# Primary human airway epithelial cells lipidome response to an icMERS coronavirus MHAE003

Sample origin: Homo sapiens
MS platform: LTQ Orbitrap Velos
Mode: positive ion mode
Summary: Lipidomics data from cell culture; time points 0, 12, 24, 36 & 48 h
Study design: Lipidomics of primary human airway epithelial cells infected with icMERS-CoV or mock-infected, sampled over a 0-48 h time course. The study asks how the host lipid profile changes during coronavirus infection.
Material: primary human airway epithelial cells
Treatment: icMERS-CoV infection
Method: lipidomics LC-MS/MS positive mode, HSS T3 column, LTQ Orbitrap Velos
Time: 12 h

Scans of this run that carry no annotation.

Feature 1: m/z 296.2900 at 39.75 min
```
[165.0962, 58]
[167.1771, 28]
[185.0896, 20]
[193.1758, 13]
[213.2616, 100]
[260.2403, 14]
```

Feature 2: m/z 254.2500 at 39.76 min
```
[154.1728, 10]
[157.0811, 6]
[163.1522, 23]
[196.2034, 100]
[197.2084, 97]
[198.1880, 22]
[221.0616, 9]
[226.0728, 9]
[238.2206, 47]
```

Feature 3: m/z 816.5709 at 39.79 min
```
[184.1684, 7]
[631.7491, 12]
[662.6497, 9]
[675.7058, 3]
[702.6663, 5]
[704.8033, 2]
[757.8372, 2]
[780.7405, 14]
[782.8132, 39]
[798.7698, 100]
[799.8110, 5]
```

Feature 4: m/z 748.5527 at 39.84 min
```
[184.0793, 4]
[227.2113, 100]
[227.9572, 9]
[255.2646, 3]
[730.1047, 3]
[730.9640, 13]
[731.7189, 64]
```

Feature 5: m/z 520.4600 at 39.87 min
```
[251.2975, 4]
[252.2566, 3]
[363.4444, 4]
[365.4358, 3]
[406.4630, 34]
[407.4582, 100]
[408.4379, 39]
[502.6683, 3]
```

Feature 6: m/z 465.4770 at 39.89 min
```
[140.1337, 80]
[279.3043, 2]
[363.3041, 3]
[381.4558, 2]
[392.4001, 3]
[405.3871, 10]
[407.4989, 4]
[409.3961, 44]
[420.4827, 26]
[421.5023, 2]
[437.3531, 2]
[447.5482, 100]
```

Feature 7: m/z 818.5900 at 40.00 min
```
[184.1191, 12]
[633.7374, 16]
[647.7272, 3]
[704.7631, 4]
[706.7543, 4]
[716.6713, 3]
[733.6943, 2]
[760.7468, 2]
[782.7765, 5]
[784.8517, 36]
[800.7661, 100]
[801.6786, 6]
```

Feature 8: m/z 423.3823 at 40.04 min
```
[123.1160, 8]
[151.1355, 18]
[167.1615, 7]
[191.2219, 7]
[195.2478, 14]
[209.2158, 10]
[223.1800, 10]
[251.2792, 16]
[265.2950, 17]
[279.3281, 14]
[307.3503, 14]
[321.3994, 21]
[335.4138, 14]
[367.4321, 17]
[387.4630, 31]
[391.4630, 100]
[404.6844, 13]
[406.4576, 8]
```

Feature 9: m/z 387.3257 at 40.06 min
```
[173.2163, 10]
[201.1753, 100]
[201.8735, 18]
[352.4023, 3]
```

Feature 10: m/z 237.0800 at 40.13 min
```
[116.9681, 52]
[134.9787, 8]
[152.9892, 2]
[195.0361, 100]
[237.0832, 14]
```

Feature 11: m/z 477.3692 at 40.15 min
```
[151.0565, 14]
[181.1906, 7]
[191.2323, 7]
[237.1834, 8]
[293.2238, 8]
[355.4272, 10]
[364.3193, 20]
[365.3746, 17]
[391.9523, 9]
[393.4516, 10]
[420.6898, 21]
[421.4923, 100]
[432.5305, 8]
[433.6841, 13]
[447.6681, 15]
[460.5139, 55]
```

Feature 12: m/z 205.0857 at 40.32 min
```
[107.8749, 7]
[130.1704, 5]
[134.9784, 100]
[146.1322, 7]
[164.1401, 11]
[173.1187, 6]
[176.1426, 7]
[183.1705, 3]
[188.1446, 39]
```

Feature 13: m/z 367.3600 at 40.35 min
```
[95.1234, 3]
[97.1299, 3]
[111.0994, 4]
[125.1223, 3]
[139.1546, 4]
[165.1941, 4]
[167.1841, 2]
[191.2274, 3]
[205.2432, 3]
[227.2577, 5]
[233.1584, 3]
[241.3019, 8]
[255.3111, 5]
[311.2951, 18]
[325.3590, 3]
[339.3919, 5]
[349.4034, 100]
[350.3723, 4]
```

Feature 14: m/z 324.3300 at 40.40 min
```
[81.0672, 10]
[82.9744, 19]
[96.1302, 11]
[112.9088, 12]
[137.0739, 15]
[140.1299, 12]
[177.2077, 8]
[183.1637, 9]
[195.2059, 13]
[204.1402, 12]
[223.0241, 10]
[240.2438, 26]
[241.0523, 8]
[264.3113, 49]
[265.3282, 18]
[267.1726, 18]
[279.1832, 100]
```

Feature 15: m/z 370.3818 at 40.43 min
```
[102.1029, 6]
[118.0681, 28]
[123.1473, 8]
[142.1342, 10]
[195.1050, 26]
[253.0253, 10]
[295.0803, 11]
[296.3309, 21]
[301.0452, 26]
[311.3220, 10]
[314.3862, 33]
[328.3673, 18]
[329.1208, 94]
[334.4029, 15]
[353.3699, 100]
[356.1051, 6]
[361.1531, 8]
[362.1754, 8]
```

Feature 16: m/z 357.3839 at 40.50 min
```
[133.1494, 16]
[157.8548, 17]
[161.1403, 25]
[162.9955, 13]
[219.2715, 21]
[223.1498, 15]
[231.2450, 48]
[257.2052, 24]
[261.2279, 15]
[272.2838, 20]
[295.6839, 27]
[296.9483, 48]
[302.2627, 23]
[309.6935, 22]
[314.3432, 15]
[326.3665, 98]
[340.3968, 100]
[341.3057, 19]
```

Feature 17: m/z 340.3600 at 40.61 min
```
[127.0608, 59]
[149.0595, 12]
[155.1852, 41]
[181.0513, 14]
[197.1801, 100]
[211.2684, 84]
[227.2313, 20]
[238.1946, 15]
```

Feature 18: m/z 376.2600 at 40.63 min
```
[109.1472, 9]
[151.1261, 6]
[165.1928, 10]
[207.1693, 12]
[249.2131, 5]
[275.2830, 5]
[292.3516, 7]
[293.3503, 20]
[302.3474, 16]
[316.2782, 9]
[320.3513, 5]
[334.2861, 7]
[340.4006, 7]
[341.3494, 6]
[348.3934, 10]
[357.4339, 18]
[358.3915, 100]
[359.4265, 15]
```

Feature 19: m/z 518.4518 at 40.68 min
```
[277.3117, 3]
[291.2617, 9]
[363.4445, 12]
[405.4597, 16]
[406.4683, 100]
[407.0904, 5]
[473.4868, 13]
[501.5792, 26]
[502.5808, 2]
```

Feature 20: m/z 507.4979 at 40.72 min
```
[183.2191, 15]
[209.2565, 15]
[211.1606, 15]
[253.1189, 54]
[324.6923, 16]
[423.2831, 21]
[431.6505, 15]
[447.5324, 65]
[451.5300, 39]
[460.6627, 70]
[461.6719, 61]
[462.5497, 21]
[463.6539, 16]
[471.6529, 80]
[477.4889, 24]
[490.7273, 88]
[499.0064, 100]
[499.6955, 47]
```

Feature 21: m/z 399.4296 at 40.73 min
```
[125.1422, 4]
[127.1270, 5]
[130.1425, 5]
[151.1173, 12]
[199.1582, 10]
[218.1532, 18]
[231.2856, 92]
[232.2857, 97]
[233.2857, 5]
[260.2201, 6]
[300.2812, 46]
[315.3161, 7]
[340.3987, 13]
[342.3621, 4]
[345.2716, 7]
[368.6978, 7]
[370.6915, 7]
[383.4413, 100]
```

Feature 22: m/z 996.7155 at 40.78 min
```
[299.3486, 5]
[359.4456, 10]
[453.4925, 3]
[487.5205, 10]
[510.7235, 9]
[513.5750, 3]
[515.5397, 10]
[531.5950, 13]
[559.6508, 8]
[647.6636, 3]
[725.7228, 6]
[753.8521, 7]
[769.6534, 4]
[797.7971, 4]
[834.8546, 5]
[885.0328, 4]
[978.6907, 8]
[979.8901, 100]
```

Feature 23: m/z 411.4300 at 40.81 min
```
[100.1329, 15]
[127.1309, 4]
[217.1278, 7]
[285.3235, 12]
[285.9859, 4]
[299.3149, 6]
[312.3860, 7]
[326.8375, 3]
[352.4029, 3]
[353.3770, 4]
[354.4354, 6]
[355.3424, 17]
[356.0682, 11]
[364.6509, 3]
[366.4035, 5]
[368.4435, 5]
[381.6945, 4]
[393.4778, 100]
```

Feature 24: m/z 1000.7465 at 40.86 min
```
[227.2007, 97]
[255.2319, 100]
```

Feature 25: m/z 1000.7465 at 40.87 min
```
[227.2317, 63]
[228.0857, 3]
[255.2866, 100]
[256.1747, 4]
[299.2853, 3]
[387.3931, 6]
[729.6765, 2]
[983.9944, 11]
```

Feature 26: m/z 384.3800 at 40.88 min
```
[103.1124, 45]
[114.1510, 15]
[152.0564, 11]
[175.1238, 52]
[313.3286, 9]
[326.6689, 17]
[337.3841, 100]
[339.6803, 16]
[346.8373, 10]
[357.3825, 9]
[365.6724, 34]
```

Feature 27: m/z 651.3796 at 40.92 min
```
[184.0733, 9]
[185.0771, 2]
[483.1935, 11]
[511.2233, 2]
[539.2554, 100]
[595.3181, 53]
[651.3813, 12]
```

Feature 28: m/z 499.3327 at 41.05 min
```
[387.2088, 13]
[443.2711, 100]
[499.3341, 17]
```

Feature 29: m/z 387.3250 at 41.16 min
```
[201.2310, 100]
[219.1948, 10]
[331.3641, 3]
```

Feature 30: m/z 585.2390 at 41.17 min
```
[211.2153, 19]
[340.0975, 10]
[528.6561, 2]
[529.7092, 3]
[567.0009, 10]
[568.2570, 100]
```
